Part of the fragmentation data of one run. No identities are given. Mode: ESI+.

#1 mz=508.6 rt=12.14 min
strong (>30%): 508.5
medium (5-30%): 508.3 505.5 284.3 130.0 327.2 299.3 401.0 272.7 462.6 267.3 257.7 312.6 287.1 340.4 407.8 506.9 256.3 271.9 461.1 64.6 188.1 373.0 469.3 505.3 507.0 439.2 165.0

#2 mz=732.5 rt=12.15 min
strong (>30%): 687.4 688.4
medium (5-30%): 663.4 686.4 495.3 689.4 664.5 728.5 732.5 729.5 551.3 730.4 227.0 440.2 496.3 607.4 607.4 608.4
weak (<5%): 318.1 552.3 439.2 324.9 706.2

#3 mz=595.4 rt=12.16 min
strong (>30%): 595.4
medium (5-30%): 593.4 124.1 352.2 525.3 595.3 119.1 461.8 111.0 592.5 303.2 426.2 592.4 466.2 235.3 560.8 138.1 556.5 445.9 509.3 392.9
weak (<5%): 362.9

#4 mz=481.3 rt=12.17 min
strong (>30%): 481.3
medium (5-30%): 441.3 129.1 193.1 293.1 481.3 345.0 219.6 393.2 362.6 416.9 121.2 395.4 360.1 439.3

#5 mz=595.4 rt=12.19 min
strong (>30%): 595.4
medium (5-30%): 526.3 595.3 223.1 593.4 509.3 549.3 266.0 226.9 257.0 499.2 493.6 393.2 595.5 315.2 506.3 170.1 360.9 553.6 171.1 312.3 592.0 216.1 421.1 449.1 200.3
weak (<5%): 311.3 458.9

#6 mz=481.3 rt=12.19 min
strong (>30%): 481.3
medium (5-30%): 441.3 364.8 481.3 447.4 410.5 479.3 331.3 143.1 408.2 227.4 413.2 474.0 256.8 333.2 434.4 393.2 212.3 413.2 442.3 479.4

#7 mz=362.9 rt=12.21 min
strong (>30%): 227.0 159.0
medium (5-30%): 363.2 361.1 212.4 93.6 227.8 58.5 145.9 363.2 160.0 194.6 158.0 323.1 339.9 62.9 172.6 183.4 100.8 363.3 126.3 252.9 295.1 360.2 361.2 363.3 189.1 62.3

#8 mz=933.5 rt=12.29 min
strong (>30%): 271.1 273.1 272.2
medium (5-30%): 272.1 266.0 362.9 933.5 273.2 270.2 270.1 56.8 931.8 274.2 271.2 209.0 273.3 270.2 145.4 199.0 83.5 227.0 772.5 203.0 269.2 271.2 545.5 838.8 55.0

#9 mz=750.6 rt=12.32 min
strong (>30%): 685.4 686.4
medium (5-30%): 495.3 663.5 496.3 709.4 551.3 687.4 552.3 750.5
weak (<5%): 710.4 399.2 477.1 325.1 419.2 136.6

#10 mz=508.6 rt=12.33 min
strong (>30%): 508.5 508.3
medium (5-30%): 505.5 284.3 437.3 256.3 153.8 441.3 451.7 417.2 442.3 371.5 122.7 143.6 177.5 275.6 459.2 475.3 233.0 505.3 471.7 481.6 120.9 287.2 425.2 464.7 159.7 233.7

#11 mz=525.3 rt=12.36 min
strong (>30%): 525.3
medium (5-30%): 226.9 415.5 149.1 476.3 522.5 255.9 117.4 270.3 523.6 523.3 522.3 346.0 275.1 397.5 525.4 56.4 522.3 373.0 257.0 121.1 525.2 523.5
weak (<5%): 323.2 484.4 525.4 522.6

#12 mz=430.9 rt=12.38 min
strong (>30%): 226.9 159.0
medium (5-30%): 429.3 429.3 431.3 428.3 174.0 228.0 306.1 199.5 431.1 56.7 160.0 182.4 86.9 229.7 429.2 46.6 194.3 266.0 429.3 360.3 312.3 91.0 375.2 376.2 391.4
weak (<5%): 415.2

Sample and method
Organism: Pseudomonas
MS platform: maXis
Preparation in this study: Bacterial cultures extracted with ethyl acetate or methanol; LC-MS on a maXis qTOF.
This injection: extract: methanol
Dataset: Pseudomonas Isolates HumanLung CF
Accession: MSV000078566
